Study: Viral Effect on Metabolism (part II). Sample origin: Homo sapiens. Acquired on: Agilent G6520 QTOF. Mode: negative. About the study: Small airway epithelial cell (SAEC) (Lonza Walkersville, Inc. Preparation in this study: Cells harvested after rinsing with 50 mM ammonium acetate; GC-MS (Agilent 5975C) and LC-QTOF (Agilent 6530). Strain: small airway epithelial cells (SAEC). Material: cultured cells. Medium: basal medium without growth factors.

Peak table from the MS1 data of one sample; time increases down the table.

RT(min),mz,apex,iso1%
0.15,339.195,1.3e3,-
0.15,727.994,1.2e3,-
0.18,271.020,1.3e3,-
0.28,339.199,1.1e3,-
0.33,253.075,3.4e3,-
0.35,230.990,2.8e3,-
0.40,257.045,1.0e3,-
0.43,430.976,1.5e3,-
0.43,327.017,1.3e3,-
0.45,208.935,1.4e3,-
0.46,248.054,1.5e3,-
0.46,263.101,1.1e3,-
0.48,287.103,1.0e3,-
0.55,258.921,1.0e3,-
0.56,307.013,1.6e3,-
0.60,416.268,1.3e3,-
0.60,706.989,1.0e3,-
0.63,345.090,1.6e3,-
0.63,365.267,1.3e3,-
0.66,581.366,1.0e3,54
0.68,237.092,1.3e3,-
0.71,156.952,1.0e3,-
0.73,276.049,1.1e3,-
0.76,134.973,1.1e3,-
0.78,133.000,1.0e3,-
0.78,112.985,1.0e3,-
0.80,248.053,1.7e3,-
0.85,327.013,1.6e3,-
0.86,287.100,1.2e3,-
0.90,344.990,1.5e3,-
0.90,289.073,1.2e3,-
0.90,210.922,1.1e3,-
0.91,234.047,1.6e3,-
0.91,271.013,1.3e3,-
0.91,265.029,1.2e3,-
0.91,352.036,9.9e2,-
0.93,237.091,1.2e3,-
0.98,271.020,1.3e3,-
1.01,263.097,1.1e3,-
1.06,235.000,1.0e3,-
1.06,250.032,1.0e3,-
1.10,286.912,1.2e3,-
1.13,248.049,1.6e3,-
1.13,257.044,1.2e3,-
1.13,116.999,1.2e3,-
1.15,967.267,1.0e3,-
1.16,196.997,1.1e3,-
1.18,345.088,1.8e3,-
1.18,234.997,1.1e3,-
1.20,230.989,3.5e3,-
1.21,248.055,1.5e3,-
1.21,447.270,1.2e3,-
1.21,156.951,1.1e3,-
1.21,257.048,1.1e3,-
1.23,250.030,1.0e3,-
1.28,448.260,1.1e3,-
1.28,423.102,9.9e2,-
1.30,271.016,1.3e3,-
1.30,244.986,1.0e3,-
1.31,257.045,1.0e3,-
1.35,263.104,1.1e3,-
1.38,258.920,1.2e3,-
1.45,211.064,2.3e3,-
1.45,307.014,1.5e3,-
1.45,174.958,1.2e3,-
1.46,480.969,1.2e3,-
1.46,194.983,1.1e3,-
1.48,234.049,1.6e3,-
1.48,237.088,1.2e3,-
1.50,261.058,1.8e3,-
1.50,365.263,1.5e3,-
1.50,210.923,1.2e3,-
1.50,347.012,1.1e3,-
1.51,194.056,1.3e3,-
1.53,344.985,1.3e3,-
1.53,271.019,1.3e3,-
1.55,194.940,1.5e3,-
1.55,341.029,1.5e3,-
1.55,287.100,1.1e3,-
1.56,426.285,2.4e3,30
1.56,262.071,1.2e3,-
1.58,450.357,2.1e3,40
1.58,199.170,1.5e3,-
1.60,452.336,1.4e3,-
1.61,291.101,1.5e3,-
1.61,269.248,1.4e3,-
1.63,601.513,1.2e3,60
1.63,684.596,1.0e3,-
1.63,285.263,1.0e3,-
1.65,185.154,1.0e3,-
1.66,546.461,1.5e3,-
1.66,422.326,1.1e3,44
1.66,60.994,1.0e3,-
1.68,596.525,2.9e3,-
1.68,598.536,2.3e3,-
1.68,242.176,1.8e3,-
1.68,510.486,1.3e3,-
1.68,597.518,1.3e3,-
1.68,336.327,1.2e3,-
1.68,508.472,1.2e3,-
1.68,269.245,1.1e3,-
1.70,373.294,2.3e3,-
1.70,401.326,2.1e3,-
1.70,313.076,1.8e3,-
1.70,399.311,1.7e3,-
1.70,325.184,1.6e3,-
1.70,239.237,1.6e3,-
1.70,205.159,1.5e3,-
1.70,539.522,1.3e3,-
1.71,239.060,2.6e3,-
1.71,832.598,1.3e3,-
1.71,354.851,1.2e3,-
1.71,183.006,1.1e3,-
1.73,842.585,2.4e3,62
1.73,802.589,2.1e3,-
1.73,830.605,1.5e3,-
1.73,236.176,1.4e3,-
1.73,386.817,1.1e3,-
1.73,906.584,1.0e3,-
1.75,795.547,1.6e3,-
1.75,389.322,1.4e3,-
1.75,756.547,1.2e3,-
1.75,815.544,1.2e3,-
1.76,462.280,2.0e3,-
1.76,361.191,1.8e3,-
1.76,623.372,1.6e3,-
1.76,798.497,1.3e3,-
1.76,393.158,1.1e3,-
1.78,475.303,2.8e3,-
1.78,334.145,2.6e3,-
1.78,502.255,2.2e3,-
1.78,291.103,2.0e3,-
1.78,564.341,2.0e3,-
1.78,391.240,2.0e3,-
1.78,418.253,1.9e3,-
1.78,263.100,1.8e3,-
1.78,419.248,1.7e3,-
1.78,773.467,1.7e3,-
1.78,565.328,1.6e3,-
1.78,491.288,1.5e3,-
1.78,637.364,1.4e3,-
1.78,495.284,1.3e3,-
1.78,603.349,1.3e3,-
1.78,430.249,1.3e3,-
1.78,530.290,1.2e3,-
1.78,521.298,1.2e3,-
1.78,610.354,1.2e3,-
1.78,563.347,1.1e3,-
1.78,428.266,1.1e3,-
1.78,496.274,1.0e3,-
1.78,622.347,1.0e3,-
1.78,826.520,1.0e3,-
1.80,735.535,3.2e3,-
1.80,414.253,3.1e3,-
1.80,592.327,2.0e3,-
1.80,663.359,1.9e3,-
1.80,476.315,1.9e3,-
1.80,470.254,1.8e3,-
1.80,318.147,1.8e3,-
1.80,752.537,1.8e3,-
1.80,616.468,1.7e3,56
1.80,625.394,1.6e3,-
1.80,633.393,1.6e3,-
1.80,590.343,1.5e3,-
1.80,377.188,1.5e3,-
1.80,262.075,1.5e3,-
1.80,460.290,1.5e3,-
1.80,494.291,1.4e3,-
1.80,647.370,1.4e3,-
1.80,289.075,1.2e3,-
1.80,347.210,1.2e3,-
1.80,471.273,1.1e3,-
1.80,306.151,1.1e3,-
1.80,775.442,1.1e3,-
1.81,734.533,3.3e3,-
1.81,461.287,3.1e3,-
1.81,582.365,2.9e3,-
1.81,463.286,2.3e3,-
1.81,174.059,2.2e3,-
1.81,517.285,2.0e3,-
1.81,257.047,2.0e3,-
1.81,417.265,1.9e3,-
1.81,474.268,1.8e3,-
1.81,750.543,1.7e3,-
1.81,503.278,1.7e3,-
1.81,529.289,1.6e3,-
1.81,742.527,1.5e3,-
1.81,661.375,1.5e3,-
1.81,289.118,1.4e3,-
1.81,556.324,1.3e3,-
1.81,444.256,1.3e3,-
1.81,538.323,1.3e3,-
1.81,345.092,1.3e3,-
1.81,667.421,1.2e3,66
1.81,518.300,1.2e3,-
1.81,457.281,1.2e3,-
1.81,478.277,1.1e3,-
1.81,194.987,1.1e3,-
1.81,497.285,1.1e3,-
1.81,228.174,1.1e3,-
